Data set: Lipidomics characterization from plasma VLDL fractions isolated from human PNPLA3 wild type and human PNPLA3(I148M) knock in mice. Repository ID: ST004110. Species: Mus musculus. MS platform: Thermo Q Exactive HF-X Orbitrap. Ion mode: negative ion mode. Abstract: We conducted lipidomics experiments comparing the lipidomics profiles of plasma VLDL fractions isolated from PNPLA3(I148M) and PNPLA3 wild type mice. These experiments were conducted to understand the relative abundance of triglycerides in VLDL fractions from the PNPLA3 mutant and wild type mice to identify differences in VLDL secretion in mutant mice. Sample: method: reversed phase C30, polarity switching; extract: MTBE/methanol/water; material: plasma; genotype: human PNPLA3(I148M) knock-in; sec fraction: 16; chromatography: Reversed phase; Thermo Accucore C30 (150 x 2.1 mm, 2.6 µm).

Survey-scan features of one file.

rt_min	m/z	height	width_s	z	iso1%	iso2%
26.94	253.083	4.6e4	83	-	-	-
27.04	248.941	1.0e5	5	-	-	-
27.04	249.002	9.6e4	5	-	-	-
27.07	249.042	2.0e5	10	-	-	-
27.07	384.936	5.2e4	11	-	-	-
27.07	415.925	4.1e4	22	-	-	-
27.14	248.945	8.1e4	6	-	-	-
27.15	248.949	7.4e4	14	-	-	-
27.15	248.830	4.2e4	18	-	-	-
27.18	249.006	1.1e5	7	-	-	-
27.20	248.850	5.5e4	11	-	-	-
27.24	248.940	1.0e5	9	-	-	-
27.24	266.910	4.4e4	37	-	-	-
27.26	393.943	5.4e4	23	-	-	-
27.34	446.906	7.5e4	57	-	-	-
27.40	514.893	5.0e4	58	-	-	-
27.40	239.067	4.6e4	12	-	-	-
27.42	224.853	7.2e4	33	-	-	-
27.54	335.891	4.8e4	51	-	-	-
27.54	325.956	4.2e4	21	-	-	-
27.57	262.990	4.7e4	13	-	-	-
27.58	212.965	5.5e4	50	-	-	-
27.60	248.954	1.4e5	5	-	-	-
27.63	225.897	1.4e5	12	-	-	-
27.63	248.830	4.3e4	14	-	-	-
27.63	239.067	4.2e4	12	-	-	-
27.64	239.903	6.9e4	41	-	-	-
27.64	440.889	4.2e4	39	-	-	-
27.64	250.159	4.2e4	21	-	-	-
27.69	402.885	4.3e4	8	-	-	-
27.72	415.925	4.4e4	10	-	-	-
27.73	250.981	4.7e4	11	-	-	-
27.75	297.985	4.6e4	38	-	-	-
27.81	372.902	4.4e4	31	-	-	-
27.81	248.827	4.2e4	15	-	-	-
27.82	249.964	6.2e4	5	-	-	-
27.82	508.876	5.3e4	13	-	-	-
27.84	248.945	1.3e5	20	-	-	-
27.85	249.006	1.5e5	23	-	-	-
27.85	248.949	1.1e5	5	-	-	-
27.87	249.964	5.8e4	11	-	-	-
27.87	393.943	5.1e4	8	-	-	-
27.87	371.876	4.2e4	13	-	-	-
27.91	225.795	4.5e4	34	-	-	-
27.93	248.850	7.2e4	7	-	-	-
27.93	324.869	4.9e4	8	-	-	-
27.96	272.051	4.2e4	19	-	-	-
27.97	215.115	2.3e5	5	-	-	-
27.97	303.914	2.2e5	5	-	-	-
27.97	229.094	2.2e5	5	-	-	-
27.97	289.115	2.2e5	5	-	-	-
27.97	257.939	2.0e5	5	-	-	-
27.97	283.856	1.9e5	5	-	-	-
27.97	239.950	1.8e5	5	-	-	-
27.97	260.916	1.4e5	4	-	-	-
27.97	275.100	1.4e5	5	-	-	-
27.97	261.120	1.3e5	5	-	-	-
27.97	250.981	1.2e5	5	-	-	-
27.97	247.983	1.1e5	5	-	-	-
27.97	273.034	1.1e5	5	-	-	-
27.97	247.105	1.0e5	6	-	-	-
27.97	392.820	9.1e4	5	-	-	-
27.97	227.906	7.2e4	7	-	-	-
27.97	349.874	6.4e4	25	-	-	-
27.97	288.936	5.6e4	10	-	-	-
27.97	201.099	5.4e4	23	-	-	-
27.99	209.926	2.2e5	5	-	-	-
27.99	325.184	1.0e5	12	-	-	-
27.99	365.885	6.6e4	5	-	-	-
27.99	347.875	6.6e4	8	-	-	-
27.99	371.902	4.9e4	6	-	-	-
27.99	297.153	4.5e4	7	-	-	-
28.02	248.997	1.2e5	51	-	-	-
28.05	224.853	9.0e4	34	-	-	-
28.06	249.041	1.9e5	8	-	-	-
28.14	446.906	7.2e4	22	-	-	-
28.14	331.973	6.4e4	78	-	-	-
28.16	390.822	4.1e4	6	-	-	-
28.17	249.002	1.5e5	11	-	-	-
28.19	250.159	6.3e4	20	-	-	-
28.20	249.964	5.1e4	21	-	-	-
28.21	248.954	2.2e5	23	-	-	-
28.21	248.945	1.3e5	13	-	-	-
28.21	393.944	4.7e4	23	-	-	-
28.21	249.119	4.2e4	16	-	-	-
28.26	225.897	1.5e5	6	-	-	-
28.26	380.931	5.5e4	91	-	-	-
28.26	225.795	4.9e4	7	-	-	-
28.26	247.983	4.5e4	5	-	-	-
28.26	224.895	4.4e4	15	-	-	-
28.28	343.995	5.3e4	11	-	-	-
28.32	248.826	4.6e4	10	-	-	-
28.37	371.876	6.3e4	32	-	-	-
28.37	349.874	6.0e4	37	-	-	-
28.37	248.730	4.9e4	11	-	-	-
28.37	248.830	4.7e4	6	-	-	-
28.38	372.902	4.7e4	16	-	-	-
28.40	347.876	7.3e4	12	-	-	-
28.40	357.904	5.4e4	49	-	-	-
28.41	224.856	9.3e4	25	-	-	-
28.43	229.998	4.3e4	15	-	-	-
28.44	362.876	2.3e5	4	-	-	-
28.44	232.931	1.8e5	6	-	-	-
28.44	250.981	1.4e5	4	-	-	-
28.44	239.903	6.7e4	38	-	-	-
28.44	273.034	5.9e4	7	-	-	-
28.46	248.949	1.1e5	25	-	-	-
28.49	249.006	1.5e5	42	-	-	-
28.50	514.893	5.3e4	15	-	-	-
28.57	390.871	6.1e4	5	-	-	-
28.58	248.954	2.1e5	16	-	-	-
28.61	247.796	4.3e4	9	-	-	-
28.63	244.055	4.3e4	24	-	-	-
28.67	312.920	1.2e5	9	-	-	-
28.70	372.902	4.6e4	15	-	-	-
28.72	311.169	1.3e5	5	-	-	-
28.72	347.876	4.6e4	12	-	-	-
28.73	209.926	2.3e5	5	-	-	-
28.73	303.914	1.5e5	9	-	-	-
28.73	352.854	1.5e5	10	-	-	-
28.73	325.184	1.2e5	6	-	-	-
28.73	371.902	6.2e4	5	-	-	-
28.75	224.857	8.6e4	13	-	-	-
28.78	440.889	4.4e4	8	-	-	-
28.79	247.796	4.5e4	10	-	-	-
28.81	248.830	6.1e4	22	-	-	-
28.90	335.892	4.2e4	4	-	-	-
